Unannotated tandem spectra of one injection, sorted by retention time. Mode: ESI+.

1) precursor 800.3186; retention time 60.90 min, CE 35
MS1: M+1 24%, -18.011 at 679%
Peak m/z & Abund \\
782.4435 & 1000 \\
671.3925 & 977 \\
670.3896 & 651 \\
653.4595 & 635 \\
595.3569 & 228 \\
596.3659 & 191 \\
669.5612 & 189 \\
652.3970 & 183 \\
781.3926 & 143 \\
725.4293 & 109 \\
724.4312 & 101 \\
593.5494 & 88 \\
594.4496 & 88 \\
651.3318 & 87 \\

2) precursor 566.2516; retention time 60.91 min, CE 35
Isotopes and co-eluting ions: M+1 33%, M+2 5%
Peak m/z & Abund \\
550.3071 & 1000 \\
421.3204 & 336 \\
549.4807 & 260 \\
439.3301 & 113 \\
243.1522 & 69 \\
475.4537 & 59 \\
438.5379 & 54 \\
274.2298 & 51 \\
420.4145 & 50 \\
493.3620 & 49 \\
532.4109 & 35 \\
403.2870 & 34 \\
505.4127 & 26 \\
261.2769 & 26 \\

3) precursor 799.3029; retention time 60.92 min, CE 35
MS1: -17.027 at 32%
Peak m/z & Abund \\
669.2879 & 1000 \\
670.3326 & 417 \\
594.3316 & 208 \\
651.3758 & 194 \\
780.4202 & 110 \\
652.4267 & 100 \\
595.2470 & 90 \\
723.3210 & 85 \\
491.3711 & 62 \\
781.4691 & 57 \\
577.3033 & 56 \\
592.5240 & 55 \\
724.4353 & 52 \\
576.3460 & 43 \\

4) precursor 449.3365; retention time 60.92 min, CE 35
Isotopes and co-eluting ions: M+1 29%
Peak m/z & Abund \\
314.2862 & 1000 \\
373.3529 & 310 \\
390.4289 & 28 \\

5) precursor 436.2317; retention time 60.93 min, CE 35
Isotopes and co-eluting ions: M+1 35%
Peak m/z & Abund \\
418.3465 & 1000 \\
318.2159 & 271 \\
290.2614 & 157 \\
217.1121 & 124 \\
362.7866 & 110 \\
300.2696 & 106 \\
417.4537 & 88 \\
371.7111 & 52 \\
419.3557 & 48 \\
403.3505 & 44 \\
400.2304 & 38 \\
296.2264 & 35 \\
390.4431 & 35 \\
407.3528 & 34 \\

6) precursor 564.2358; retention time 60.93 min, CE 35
Peak m/z & Abund \\
546.2750 & 1000 \\
435.2468 & 512 \\
489.2900 & 195 \\
417.3318 & 160 \\
443.2601 & 53 \\
257.1974 & 45 \\
386.2681 & 43 \\
341.2851 & 38 \\
547.2656 & 32 \\
332.3209 & 25 \\
461.2493 & 23 \\
291.3008 & 22 \\
418.3056 & 20 \\

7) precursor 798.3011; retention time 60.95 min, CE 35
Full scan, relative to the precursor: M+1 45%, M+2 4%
Peak m/z & Abund \\
669.2956 & 1000 \\
670.3309 & 409 \\
594.3130 & 225 \\
651.4208 & 172 \\
723.3408 & 111 \\
780.3837 & 96 \\
652.4675 & 94 \\
595.3484 & 91 \\
491.2907 & 71 \\
576.2640 & 54 \\
781.4088 & 50 \\
577.2714 & 50 \\
592.4914 & 38 \\
566.3051 & 36 \\

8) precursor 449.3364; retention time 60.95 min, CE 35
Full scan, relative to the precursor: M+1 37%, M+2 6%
Peak m/z & Abund \\
314.3398 & 1000 \\
373.4031 & 326 \\
379.4015 & 34 \\
390.3675 & 27 \\

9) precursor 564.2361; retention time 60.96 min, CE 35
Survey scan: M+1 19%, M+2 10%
Peak m/z & Abund \\
546.2641 & 1000 \\
435.2496 & 391 \\
489.2701 & 191 \\
417.2632 & 175 \\
257.1474 & 58 \\
443.2456 & 33 \\
547.2593 & 31 \\
405.3478 & 27 \\
341.2303 & 23 \\

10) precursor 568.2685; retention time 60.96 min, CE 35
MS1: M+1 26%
Peak m/z & Abund \\
550.3414 & 1000 \\
421.4862 & 314 \\
549.4304 & 300 \\
420.8832 & 167 \\
439.3961 & 112 \\
475.4507 & 75 \\
243.2732 & 60 \\
274.1745 & 46 \\
493.4512 & 38 \\
402.3758 & 27 \\
372.3313 & 26 \\
403.3455 & 26 \\
318.2259 & 26 \\
438.2878 & 25 \\

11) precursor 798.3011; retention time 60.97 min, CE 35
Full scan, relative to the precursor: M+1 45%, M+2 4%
Peak m/z & Abund \\
670.3452 & 1000 \\
671.4049 & 579 \\
782.4328 & 310 \\
669.4716 & 249 \\
653.4125 & 226 \\
652.3796 & 203 \\
595.3921 & 169 \\
596.3794 & 145 \\
594.6155 & 124 \\
781.4649 & 117 \\
724.3484 & 95 \\
577.5331 & 64 \\
578.3746 & 55 \\
492.4043 & 53 \\

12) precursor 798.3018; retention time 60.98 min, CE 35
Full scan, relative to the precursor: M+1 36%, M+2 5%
Peak m/z & Abund \\
669.3132 & 1000 \\
670.3267 & 268 \\
594.2944 & 218 \\
651.3870 & 182 \\
723.3080 & 106 \\
780.4012 & 77 \\
491.3187 & 65 \\
595.2792 & 58 \\
652.4061 & 50 \\
576.2994 & 46 \\
577.3311 & 45 \\
592.5430 & 30 \\
566.2784 & 29 \\
724.4316 & 28 \\

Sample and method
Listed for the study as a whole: Petroselinum crispum, blank sample
Mass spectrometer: LTQ-FT (Thermo Fisher Scientific)
Sample: treatment: cultivation shelf grown; cultivar: Paramount; organism: Petroselinum crispum; tissue: root
Data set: LC-MS analysis of parsley
